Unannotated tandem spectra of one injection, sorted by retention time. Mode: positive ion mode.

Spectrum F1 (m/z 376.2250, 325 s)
105.068(69)
110.105(75)
130.066(64)
131.052(75)
131.087(66)
133.099(67)
139.071(66)
150.084(74)
162.097(66)
175.077(64)
175.981(80)
182.113(72)
183.118(61)
189.090(84)
199.049(77)
203.177(62)
211.153(61)
240.066(69)
258.194(69)
258.229(64)
294.213(89)
301.134(62)
331.225(74)
338.181(92)
339.187(74)
341.255(144)
343.228(82)
346.180(79)
357.059(62)
359.221(72)
361.184(61)
373.260(148)
374.106(89)
374.206(110)
374.266(64)
376.224(999)

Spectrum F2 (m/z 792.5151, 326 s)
119.950(25)
148.919(23)
188.054(24)
263.086(28)
284.134(29)
297.111(24)
305.146(25)
314.268(24)
339.221(32)
339.247(36)
339.324(31)
341.207(116)
342.204(70)
343.220(85)
347.202(90)
380.227(23)
387.248(49)
399.250(23)
403.236(35)
432.741(26)
444.069(29)
459.250(25)
473.265(999)
474.267(369)
475.273(40)
478.034(25)
481.285(23)
508.188(26)
508.291(24)
578.359(34)
593.003(30)
599.762(32)
635.170(25)
643.295(26)
643.330(23)
761.425(27)

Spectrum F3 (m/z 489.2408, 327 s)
129.995(93)
153.130(120)
170.123(93)
177.160(93)
205.119(92)
231.099(95)
243.137(88)
243.174(97)
277.094(99)
277.170(92)
283.189(88)
288.920(217)
331.101(106)
346.157(116)
348.040(90)
370.241(90)
383.240(108)
397.050(110)
409.220(103)
418.249(108)
425.179(106)
447.242(103)
449.269(146)
451.285(140)
453.011(99)
462.265(95)
465.205(90)
469.023(112)
470.252(142)
470.758(293)
477.738(95)
485.336(105)
487.088(175)
487.260(177)
487.289(175)
489.241(999)

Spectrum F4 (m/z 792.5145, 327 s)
188.084(44)
253.148(32)
293.354(41)
340.255(33)
341.208(84)
342.205(157)
343.117(42)
343.215(122)
344.911(34)
345.232(47)
347.196(56)
360.261(38)
361.245(36)
376.222(38)
377.226(32)
388.258(32)
389.113(37)
403.248(51)
416.188(41)
426.115(34)
438.237(41)
439.226(33)
444.111(32)
444.274(36)
448.103(32)
470.766(32)
473.264(999)
474.268(405)
475.275(72)
476.281(61)
478.208(32)
485.130(34)
542.071(40)
583.226(32)
677.164(42)
752.053(35)

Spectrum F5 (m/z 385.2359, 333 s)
105.035(49)
131.084(54)
133.065(117)
134.065(53)
175.109(45)
179.147(54)
187.153(50)
199.111(48)
203.989(70)
205.929(53)
209.134(52)
209.995(44)
217.055(45)
256.193(55)
267.179(48)
268.928(63)
274.181(50)
290.197(48)
302.241(50)
327.193(47)
327.232(54)
328.216(49)
341.167(43)
341.204(44)
342.240(999)
343.136(48)
343.245(165)
344.238(74)
345.200(54)
360.262(122)
361.225(43)
361.254(96)
368.198(32)
370.253(43)
383.225(122)
385.231(113)

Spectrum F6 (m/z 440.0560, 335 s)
118.059(55)
133.097(60)
157.100(144)
166.081(69)
181.102(71)
185.122(66)
191.085(64)
193.126(64)
201.166(61)
227.992(63)
230.094(64)
243.210(59)
255.226(63)
282.119(58)
282.911(69)
301.888(66)
335.086(56)
335.246(68)
358.064(65)
363.274(58)
367.230(56)
374.037(60)
375.228(65)
377.041(64)
381.275(74)
384.188(63)
397.305(65)
399.288(264)
400.296(143)
416.766(59)
417.721(74)
420.329(65)
423.241(60)
437.232(168)
438.310(88)
440.055(999)

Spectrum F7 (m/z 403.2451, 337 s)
121.106(46)
153.059(54)
170.028(43)
172.078(43)
186.147(50)
199.069(42)
215.118(51)
235.141(45)
250.156(42)
253.082(48)
259.212(82)
264.163(44)
291.242(43)
305.696(58)
307.285(63)
323.267(44)
327.221(78)
328.299(57)
333.947(44)
341.178(66)
341.249(51)
342.240(93)
343.243(66)
358.253(50)
360.218(45)
364.916(48)
376.269(44)
383.670(45)
385.235(43)
385.267(44)
385.344(58)
400.198(51)
400.246(50)
401.228(289)
401.276(66)
403.245(999)

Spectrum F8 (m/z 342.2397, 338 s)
105.070(74)
131.105(58)
134.090(80)
135.118(70)
161.088(58)
175.146(57)
183.119(60)
189.161(95)
193.159(58)
202.095(75)
203.143(60)
225.152(60)
240.233(113)
259.138(64)
261.180(88)
267.166(66)
269.222(61)
285.145(61)
289.699(80)
297.095(56)
297.194(61)
299.170(58)
301.134(60)
309.255(82)
310.698(78)
311.186(75)
324.217(115)
324.730(74)
325.212(167)
325.704(67)
326.219(118)
326.340(56)
327.233(56)
328.219(74)
340.249(91)
342.241(999)

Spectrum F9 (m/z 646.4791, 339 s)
124.990(32)
177.110(29)
181.102(37)
197.058(29)
201.169(31)
208.099(36)
259.161(78)
301.180(31)
305.752(30)
320.240(34)
324.223(34)
325.205(75)
326.214(29)
327.230(432)
328.126(44)
328.234(167)
339.090(36)
340.210(44)
341.216(48)
342.240(999)
343.185(42)
343.241(249)
343.660(33)
343.960(29)
345.241(34)
347.192(29)
349.848(29)
360.252(172)
360.316(29)
361.255(52)
386.684(42)
496.300(33)
496.358(34)
633.342(33)
644.609(42)
646.486(55)

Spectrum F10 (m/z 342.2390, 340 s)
97.062(36)
105.074(51)
109.101(41)
119.080(36)
131.089(38)
133.101(36)
143.091(44)
144.093(48)
149.130(43)
160.119(44)
173.128(40)
175.095(40)
175.156(52)
196.129(38)
213.126(38)
223.132(39)
240.229(43)
256.094(37)
269.232(56)
283.184(46)
296.053(43)
299.183(69)
301.146(48)
306.719(50)
315.205(40)
316.232(41)
323.184(42)
324.220(38)
324.726(78)
327.232(55)
333.226(43)
333.726(68)
334.224(38)
336.909(40)
340.216(46)
342.239(999)

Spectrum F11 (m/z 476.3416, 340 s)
121.099(97)
131.086(47)
133.099(68)
143.085(46)
145.097(68)
145.122(55)
185.128(64)
187.144(64)
207.033(52)
207.128(59)
211.148(46)
221.197(45)
226.170(46)
269.229(71)
271.209(74)
283.175(53)
285.689(45)
287.236(49)
315.211(79)
315.716(52)
324.220(117)
325.185(116)
333.221(88)
333.256(46)
333.725(85)
343.193(166)
357.171(63)
361.201(176)
362.205(105)
367.217(65)
379.219(84)
384.199(49)
399.323(57)
459.335(72)
474.274(73)
476.339(999)

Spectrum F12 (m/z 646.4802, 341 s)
327.229(356)
328.234(86)
339.197(23)
342.240(999)
343.241(219)
344.249(37)
345.240(57)
360.251(101)
361.252(26)
362.262(27)
646.475(35)

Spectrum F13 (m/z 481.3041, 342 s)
100.113(61)
105.071(26)
107.080(30)
119.086(28)
133.103(25)
134.097(33)
159.117(33)
162.937(24)
174.029(26)
179.022(26)
195.992(25)
209.203(27)
217.043(26)
217.090(25)
241.198(44)
254.805(24)
257.148(49)
257.172(29)
269.226(81)
270.231(25)
271.119(25)
298.257(35)
300.696(25)
301.252(30)
309.125(24)
316.263(27)
344.259(35)
359.168(36)
366.239(61)
367.239(42)
441.293(40)
475.342(24)
476.839(27)
478.334(43)
479.285(42)
481.301(999)

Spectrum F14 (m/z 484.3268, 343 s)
100.113(181)
117.067(94)
133.107(185)
135.120(104)
138.057(94)
143.084(98)
145.102(120)
159.081(100)
175.154(92)
202.999(94)
213.162(96)
223.165(94)
244.166(102)
269.223(167)
272.198(100)
288.234(181)
307.267(150)
341.149(98)
344.258(140)
345.266(96)
359.170(167)
360.167(301)
366.239(352)
367.241(145)
368.254(94)
378.185(142)
383.175(94)
396.192(132)
451.276(130)
460.804(108)
475.834(94)
476.328(96)
481.257(150)
481.303(936)
482.307(999)
484.328(425)

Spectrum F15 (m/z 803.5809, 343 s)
195.954(26)
270.225(28)
327.230(213)
328.230(57)
342.245(21)
431.253(24)
439.325(29)
463.829(21)
477.861(22)
495.271(22)
495.307(30)
495.463(21)
496.299(25)
497.318(39)
497.360(30)
497.779(31)
498.273(24)
498.557(21)
499.181(28)
499.269(26)
499.339(999)
500.343(441)
501.340(94)
517.354(29)
540.364(21)
541.382(23)
801.487(32)

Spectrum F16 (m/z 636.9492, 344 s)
95.084(21)
187.143(23)
229.197(21)
269.224(28)
327.230(493)
328.233(999)
329.235(574)
330.238(134)
331.236(25)
335.220(37)
341.156(23)
346.243(23)
359.165(81)
377.179(88)
483.327(24)
484.325(243)
484.826(233)
485.328(74)
485.829(61)
486.318(42)
486.833(31)
488.821(26)
633.477(33)
634.483(21)
635.425(21)

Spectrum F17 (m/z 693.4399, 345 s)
200.106(89)
219.104(81)
266.061(91)
285.146(134)
316.190(84)
327.233(114)
359.730(102)
371.371(81)
385.197(161)
385.231(218)
386.192(128)
386.226(93)
387.179(161)
387.251(269)
388.253(114)
389.200(792)
389.256(86)
390.081(190)
390.202(118)
390.303(80)
391.203(120)
392.220(218)
393.237(152)
394.174(83)
407.209(999)
408.213(174)
409.216(100)
425.218(385)
426.225(105)
436.218(86)
476.848(142)
539.386(89)
545.380(81)
546.398(84)
691.381(94)
693.440(711)

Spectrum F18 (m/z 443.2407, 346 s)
140.066(71)
174.162(26)
189.167(30)
193.087(38)
199.114(32)
205.165(41)
229.126(27)
290.177(54)
293.119(27)
341.157(27)
341.207(28)
343.202(28)
356.143(79)
357.144(49)
360.229(31)
368.207(27)
385.242(47)
386.157(60)
387.163(32)
390.144(35)
397.272(28)
399.253(43)
400.245(34)
405.174(83)
405.237(41)
405.265(28)
409.313(31)
422.276(30)
423.178(76)
425.226(44)
427.257(27)
427.318(41)
441.237(69)
441.262(90)
441.294(96)
443.240(999)

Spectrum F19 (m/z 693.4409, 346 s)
114.091(66)
146.980(71)
183.073(60)
241.119(60)
276.135(60)
327.142(66)
327.225(91)
339.127(70)
342.675(64)
343.191(74)
382.242(73)
384.223(62)
385.231(127)
386.231(79)
386.798(70)
387.179(123)
387.250(141)
388.083(67)
388.239(78)
389.201(470)
390.205(107)
390.265(64)
390.776(70)
391.725(60)
392.222(181)
393.200(95)
393.237(76)
407.209(999)
408.215(212)
420.295(62)
425.218(133)
426.214(69)
476.346(66)
477.339(63)
573.270(64)
693.439(522)

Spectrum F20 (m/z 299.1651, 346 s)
129.069(72)
139.121(56)
156.183(94)
157.101(85)
160.119(75)
165.046(56)
177.166(62)
185.138(62)
201.163(70)
207.179(59)
223.127(59)
227.172(77)
233.222(72)
236.176(67)
251.195(69)
253.193(58)
259.250(69)
259.285(69)
273.164(75)
278.215(62)
283.002(75)
283.169(61)
284.138(58)
297.102(67)
297.129(99)
299.166(999)

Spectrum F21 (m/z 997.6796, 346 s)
159.079(40)
245.111(35)
293.133(39)
344.210(38)
358.158(42)
371.222(45)
375.208(34)
388.894(42)
389.199(526)
390.200(125)
391.201(42)
399.128(37)
407.208(620)
408.214(171)
409.056(54)
409.209(51)
413.211(34)
417.180(36)
425.220(170)
426.221(63)
452.039(34)
485.280(38)
493.211(48)
508.911(37)
517.778(34)
529.013(34)
691.373(36)
693.440(999)
694.444(335)
694.539(36)
695.447(157)
697.460(38)
993.519(45)
994.514(56)
995.465(37)
995.512(38)

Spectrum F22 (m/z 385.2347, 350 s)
123.132(53)
151.073(45)
169.102(47)
175.075(56)
179.065(41)
187.152(46)
205.159(43)
215.100(44)
220.182(43)
226.174(45)
229.122(50)
233.191(43)
255.105(41)
255.132(83)
256.142(47)
269.764(43)
292.230(41)
295.156(45)
301.234(46)
325.215(50)
327.227(310)
328.225(72)
329.066(53)
337.182(117)
341.215(46)
341.663(44)
342.226(51)
342.712(47)
354.735(45)
355.125(42)
363.233(44)
365.253(58)
375.740(48)
383.223(186)
383.254(137)
385.235(999)

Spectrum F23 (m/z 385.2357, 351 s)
92.057(49)
111.079(67)
119.086(46)
150.072(47)
170.118(52)
183.134(48)
185.146(58)
195.104(59)
199.209(51)
215.099(49)
216.108(61)
219.106(47)
233.137(49)
242.074(47)
243.289(48)
246.159(53)
260.142(68)
262.122(52)
283.109(48)
294.067(57)
296.172(51)
319.045(49)
325.218(86)
327.227(149)
328.239(92)
337.175(231)
338.180(134)
342.237(72)
343.232(49)
344.235(47)
351.714(47)
353.021(49)
363.237(56)
383.215(130)
383.257(73)
385.235(999)

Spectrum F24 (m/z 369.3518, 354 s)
107.085(52)
109.104(55)
113.018(49)
126.141(89)
131.084(56)
133.107(64)
135.116(76)
137.132(89)
139.109(50)
147.118(199)
149.134(175)
161.132(150)
165.163(55)
175.149(66)
193.212(48)
201.163(53)
204.086(48)
207.215(55)
218.202(48)
219.215(56)
243.216(109)
245.230(49)
247.237(80)
249.266(56)
259.172(63)
259.240(86)
287.270(109)
289.178(52)
292.187(57)
327.230(446)
328.234(190)
355.322(50)
364.042(59)
367.223(199)
367.280(81)
369.353(999)

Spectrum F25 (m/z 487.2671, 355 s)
155.042(60)
165.128(61)
170.121(54)
182.099(64)
183.057(56)
187.155(77)
212.059(61)
220.197(57)
226.953(70)
265.140(57)
274.148(62)
295.126(57)
303.148(61)
310.064(53)
313.183(52)
322.177(53)
327.027(56)
370.237(58)
395.186(64)
400.234(52)
404.284(54)
407.302(69)
413.077(66)
415.248(53)
415.333(52)
424.190(69)
429.253(53)
433.309(61)
447.246(66)
448.168(56)
466.357(88)
485.039(200)
485.213(71)
485.289(265)
485.337(71)
487.268(999)

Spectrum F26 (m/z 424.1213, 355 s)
92.057(106)
104.061(104)
113.016(112)
120.082(106)
121.066(100)
122.088(106)
127.032(142)
131.085(165)
146.073(106)
156.057(267)
157.041(550)
173.098(150)
198.069(477)
199.117(102)
202.056(118)
205.076(102)
243.091(116)
257.045(124)
271.082(231)
286.164(126)
305.065(164)
307.054(213)
314.208(106)
333.058(152)
335.059(357)
350.081(203)
354.080(152)
360.970(118)
367.232(116)
392.096(999)
393.098(181)
394.090(668)
396.088(138)
421.266(138)
422.263(106)
424.117(409)

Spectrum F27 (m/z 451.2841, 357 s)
149.057(72)
157.103(64)
163.112(78)
187.113(93)
203.106(61)
205.123(69)
205.159(141)
213.098(58)
227.107(67)
228.127(58)
229.130(61)
231.101(146)
232.104(77)
235.152(65)
245.117(65)
259.134(56)
299.191(73)
301.213(58)
313.212(89)
325.211(70)
329.206(90)
371.275(60)
391.263(85)
407.208(62)
409.271(58)
410.122(84)
412.121(114)
413.273(72)
433.272(251)
434.272(138)
448.098(542)
448.294(58)
449.109(118)
449.279(103)
449.293(118)
451.285(999)

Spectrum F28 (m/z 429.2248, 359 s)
119.086(52)
129.092(63)
148.085(55)
157.040(48)
158.961(46)
165.127(57)
177.020(65)
185.097(44)
189.161(45)
221.142(71)
226.962(67)
255.137(45)
275.177(46)
303.192(57)
311.295(48)
337.147(55)
343.202(63)
344.397(60)
345.240(50)
358.218(60)
369.202(150)
371.210(80)
374.280(45)
385.245(52)
387.220(60)
391.193(57)
394.774(46)
407.206(119)
409.295(54)
410.295(45)
411.299(61)
411.392(45)
413.247(50)
427.162(224)
427.297(59)
429.225(999)

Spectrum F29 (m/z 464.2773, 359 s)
121.064(88)
158.104(82)
161.061(116)
161.093(94)
171.119(78)
172.120(88)
177.089(92)
183.064(82)
185.057(80)
186.095(74)
218.149(84)
221.133(78)
226.950(78)
242.114(82)
255.067(94)
273.147(98)
278.185(96)
295.157(76)
303.196(84)
318.174(78)
341.277(88)
357.214(96)
368.222(74)
369.361(114)
383.131(78)
385.229(86)
422.263(98)
425.235(106)
427.003(74)
444.317(76)
447.288(98)
448.293(135)
461.269(131)
461.338(118)
462.350(90)
464.278(999)

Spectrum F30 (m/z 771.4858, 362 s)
84.892(71)
156.066(116)
213.929(75)
229.921(78)
347.247(78)
350.301(76)
357.195(75)
362.241(85)
363.192(73)
365.277(78)
376.253(80)
377.227(78)
385.227(88)
401.216(71)
401.261(102)
405.197(80)
411.287(82)
413.223(76)
416.152(70)
421.327(87)
442.063(78)
452.284(75)
470.305(73)
475.012(82)
476.053(100)
477.035(75)
478.013(83)
481.255(71)
511.184(71)
656.301(73)
671.363(75)
689.957(88)
736.540(80)
751.400(90)
767.528(87)
771.483(999)

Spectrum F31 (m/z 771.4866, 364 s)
133.065(49)
158.961(58)
175.069(61)
187.147(47)
209.131(47)
226.139(51)
226.957(55)
227.118(54)
260.139(54)
269.219(54)
271.142(64)
288.914(49)
293.133(51)
315.158(59)
317.207(49)
339.151(56)
341.203(54)
346.213(52)
349.148(63)
371.257(51)
385.235(276)
386.236(118)
387.243(50)
404.240(64)
407.229(68)
410.929(58)
416.108(49)
476.016(49)
492.349(49)
497.147(51)
497.223(72)
568.392(69)
639.220(51)
679.425(68)
755.453(60)
771.484(999)

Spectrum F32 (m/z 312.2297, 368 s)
91.055(43)
109.068(41)
136.974(34)
141.071(31)
163.071(42)
168.074(32)
173.128(36)
177.169(34)
186.981(48)
188.120(32)
189.088(31)
202.231(31)
211.142(31)
243.131(31)
244.931(41)
266.194(37)
293.232(40)
294.176(33)
310.221(32)
312.230(999)

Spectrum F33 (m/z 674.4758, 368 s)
147.079(47)
173.079(48)
174.039(51)
201.152(45)
225.173(46)
225.929(40)
226.953(40)
263.174(40)
287.131(39)
288.089(41)
291.222(36)
295.146(47)
301.138(39)
303.228(49)
305.174(46)
312.232(73)
313.194(38)
313.231(44)
315.246(43)
343.221(38)
363.249(42)
383.236(43)
383.253(43)
385.235(999)
386.241(169)
387.242(107)
388.197(44)
388.255(61)
394.225(51)
409.192(38)
420.185(55)
426.268(37)
440.246(47)
457.249(38)
503.257(42)
538.336(41)

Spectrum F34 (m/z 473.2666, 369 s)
83.926(32)
106.074(29)
133.097(29)
136.044(30)
142.067(32)
149.104(39)
156.066(40)
157.097(35)
159.008(38)
193.117(33)
202.174(35)
206.904(39)
223.144(31)
248.114(38)
255.175(30)
271.204(32)
292.200(33)
297.266(39)
303.064(34)
325.198(36)
335.126(33)
351.173(29)
375.181(30)
379.119(37)
379.285(32)
383.186(29)
389.196(32)
429.342(32)
435.283(32)
446.917(34)
449.120(40)
453.304(35)
455.276(32)
457.270(32)
471.279(35)
473.265(999)

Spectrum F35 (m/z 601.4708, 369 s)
137.856(25)
258.124(23)
303.945(24)
310.172(24)
311.219(36)
311.951(22)
312.229(999)
313.234(210)
314.165(23)
315.189(21)
315.245(20)
325.209(24)
325.650(21)
330.238(75)
331.242(31)
386.238(21)
387.248(20)
461.133(20)
466.193(27)
527.265(29)
601.467(195)

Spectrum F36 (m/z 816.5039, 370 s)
197.072(53)
257.217(51)
259.167(52)
277.108(53)
283.089(50)
297.185(108)
301.110(68)
311.228(57)
312.230(999)
313.137(62)
313.233(202)
317.204(51)
330.238(170)
359.161(63)
363.259(67)
365.132(51)
367.287(50)
374.276(50)
381.206(61)
387.252(112)
397.194(92)
411.275(65)
429.268(57)
431.269(50)
445.263(140)
481.270(60)
525.358(53)
527.262(269)
528.264(62)
529.310(55)
555.327(53)
557.158(63)
567.254(52)
612.228(61)
814.543(78)
816.502(228)

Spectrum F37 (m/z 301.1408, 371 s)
105.070(25)
111.116(23)
120.070(24)
129.078(29)
133.104(24)
145.104(25)
146.106(24)
149.130(23)
151.010(24)
160.084(28)
164.110(24)
175.153(23)
191.101(36)
199.112(62)
201.128(26)
213.127(26)
237.189(29)
239.182(26)
241.202(25)
245.079(23)
247.179(29)
253.208(25)
261.184(48)
263.232(25)
264.237(28)
266.970(23)
267.155(25)
268.152(23)
270.137(24)
281.051(41)
281.250(26)
285.221(90)
286.180(31)
299.065(38)
299.152(33)
301.141(999)

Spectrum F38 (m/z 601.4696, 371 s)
145.062(45)
146.068(50)
175.114(44)
182.107(47)
217.025(48)
217.125(44)
218.096(44)
227.061(48)
227.145(45)
258.277(49)
261.128(53)
283.092(62)
291.082(46)
295.225(47)
301.138(53)
301.211(57)
311.219(65)
312.124(44)
312.162(51)
312.229(999)
313.232(415)
314.230(66)
315.158(56)
330.240(73)
341.181(73)
353.256(48)
359.115(49)
359.293(54)
360.216(54)
381.241(51)
485.259(48)
520.017(48)
527.256(80)
598.321(46)
598.389(59)
601.469(270)

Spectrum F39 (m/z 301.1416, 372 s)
119.088(40)
131.083(65)
147.081(31)
159.124(47)
165.167(27)
171.010(58)
173.132(48)
175.177(33)
185.138(28)
197.100(30)
199.116(30)
201.171(28)
204.020(28)
209.122(28)
212.085(27)
217.125(28)
221.151(28)
225.090(27)
226.087(27)
229.132(27)
241.194(37)
245.084(45)
245.148(59)
255.133(28)
257.141(36)
258.219(29)
259.166(42)
261.176(36)
263.177(30)
267.206(41)
275.156(66)
281.048(55)
282.189(27)
299.061(51)
299.242(29)
301.142(999)

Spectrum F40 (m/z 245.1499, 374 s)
91.057(74)
98.104(81)
103.076(81)
110.103(88)
117.092(62)
133.097(72)
151.002(69)
167.180(83)
168.097(81)
173.063(92)
174.154(67)
183.174(210)
184.176(46)
185.097(65)
201.188(290)
202.187(414)
203.187(50)
204.193(88)
207.141(92)
219.200(85)
219.999(72)
220.199(133)
221.199(62)
225.158(87)
239.139(71)
243.087(90)
243.215(72)
245.148(999)

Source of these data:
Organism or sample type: Cyanobacteria
MS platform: maXis
Study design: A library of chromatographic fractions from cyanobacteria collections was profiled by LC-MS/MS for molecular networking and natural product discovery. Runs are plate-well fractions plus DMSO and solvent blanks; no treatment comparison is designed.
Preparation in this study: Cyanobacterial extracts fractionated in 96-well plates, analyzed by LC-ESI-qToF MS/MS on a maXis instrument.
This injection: method: LC-ESI-qToF MS/MS, maXis
Data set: Cyanobacteria
